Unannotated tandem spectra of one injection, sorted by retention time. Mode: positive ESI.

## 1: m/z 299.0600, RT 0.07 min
-----
57.0700 / 497
58.9027 / 295
69.0699 / 559
71.0853 / 550
81.0701 / 570
83.0853 / 583
85.1013 / 581
86.1081 / 287
95.0852 / 330
103.0756 / 999
117.0910 / 673
120.8321 / 347
121.1014 / 582
129.0547 / 492
135.1170 / 527
149.1333 / 366
155.8961 / 289
215.0458 / 315
-----

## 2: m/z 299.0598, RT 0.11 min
-----
69.0697 / 361
71.0851 / 650
81.0695 / 397
85.1003 / 472
97.1010 / 461
103.0752 / 999
107.0851 / 423
117.0906 / 765
139.1112 / 378
162.9728 / 424
169.8503 / 350
217.1236 / 376
281.1523 / 389
288.3054 / 406
-----

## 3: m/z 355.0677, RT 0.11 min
-----
73.0466 / 60
91.0569 / 999
109.0673 / 43
114.0731 / 59
145.8284 / 24
268.9775 / 263
285.0089 / 677
286.9878 / 263
303.0192 / 502
304.9987 / 87
355.0692 / 710
-----

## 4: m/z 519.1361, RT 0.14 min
-----
70.0867 / 64
85.8979 / 63
86.9343 / 65
91.0565 / 92
96.9380 / 65
136.9099 / 64
149.0446 / 96
167.0553 / 414
169.7932 / 68
239.0938 / 163
257.2701 / 64
266.0238 / 65
281.0496 / 108
299.0612 / 999
300.7748 / 73
344.9753 / 266
359.0263 / 107
428.9629 / 76
-----

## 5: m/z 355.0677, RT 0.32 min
-----
73.0464 / 54
91.0568 / 999
114.0724 / 52
268.9777 / 291
285.0087 / 647
286.9880 / 268
303.0190 / 468
304.9978 / 64
355.0686 / 731
-----

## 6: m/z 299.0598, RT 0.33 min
-----
71.0854 / 664
83.0850 / 386
85.1010 / 648
95.0852 / 435
97.1008 / 424
99.8855 / 428
103.0753 / 999
117.0908 / 911
129.0542 / 423
133.1421 / 393
153.1248 / 334
155.1791 / 354
230.1717 / 375
242.2566 / 349
253.1590 / 596
253.1956 / 443
264.8133 / 434
281.1529 / 660
-----

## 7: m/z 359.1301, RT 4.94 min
-----
100.0777 / 12
135.0825 / 14
205.1334 / 36
220.1686 / 15
223.1459 / 10
225.0366 / 95
228.1608 / 9
243.0471 / 124
261.1956 / 20
267.1377 / 10
279.2062 / 66
295.1355 / 10
313.1105 / 17
313.1462 / 16
331.1223 / 10
341.1194 / 364
341.2208 / 9
359.1295 / 999
-----

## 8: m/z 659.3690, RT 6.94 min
-----
511.4914 / 5
659.3708 / 999
-----

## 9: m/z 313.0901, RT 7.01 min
-----
91.0541 / 45
149.0229 / 302
152.0331 / 58
179.0810 / 889
193.0490 / 999
197.0916 / 473
207.0279 / 207
225.1283 / 46
237.0756 / 75
237.1229 / 152
251.0325 / 44
251.0543 / 419
255.0859 / 52
267.1412 / 70
269.0650 / 175
285.1494 / 64
295.1324 / 62
295.1555 / 45
-----

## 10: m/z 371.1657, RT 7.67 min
-----
89.0593 / 14
103.0386 / 10
133.0855 / 10
149.0230 / 127
157.0470 / 18
157.0832 / 23
193.0491 / 54
255.0472 / 173
255.0832 / 280
269.0649 / 210
295.0807 / 15
371.1686 / 999
-----

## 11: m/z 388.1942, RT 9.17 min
-----
109.0999 / 30
172.1449 / 28
178.0931 / 26
193.0490 / 999
207.0634 / 83
216.1373 / 31
237.0746 / 98
279.1577 / 46
307.1548 / 62
324.1582 / 28
325.1645 / 45
342.1332 / 55
342.1717 / 84
352.1557 / 41
370.1276 / 36
370.1642 / 111
370.2004 / 53
370.2372 / 38
-----

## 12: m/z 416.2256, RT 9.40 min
-----
149.0240 / 50
167.1071 / 24
187.8284 / 23
193.0486 / 286
207.0653 / 57
233.1520 / 30
255.0859 / 97
295.1165 / 999
309.0962 / 54
309.1308 / 39
317.1392 / 22
353.1595 / 24
358.1695 / 24
363.1441 / 38
378.2433 / 37
380.1517 / 24
381.1504 / 39
398.1956 / 47
-----

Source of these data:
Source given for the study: environmental samples
Acquired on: LTQ Orbitrap Elite
Study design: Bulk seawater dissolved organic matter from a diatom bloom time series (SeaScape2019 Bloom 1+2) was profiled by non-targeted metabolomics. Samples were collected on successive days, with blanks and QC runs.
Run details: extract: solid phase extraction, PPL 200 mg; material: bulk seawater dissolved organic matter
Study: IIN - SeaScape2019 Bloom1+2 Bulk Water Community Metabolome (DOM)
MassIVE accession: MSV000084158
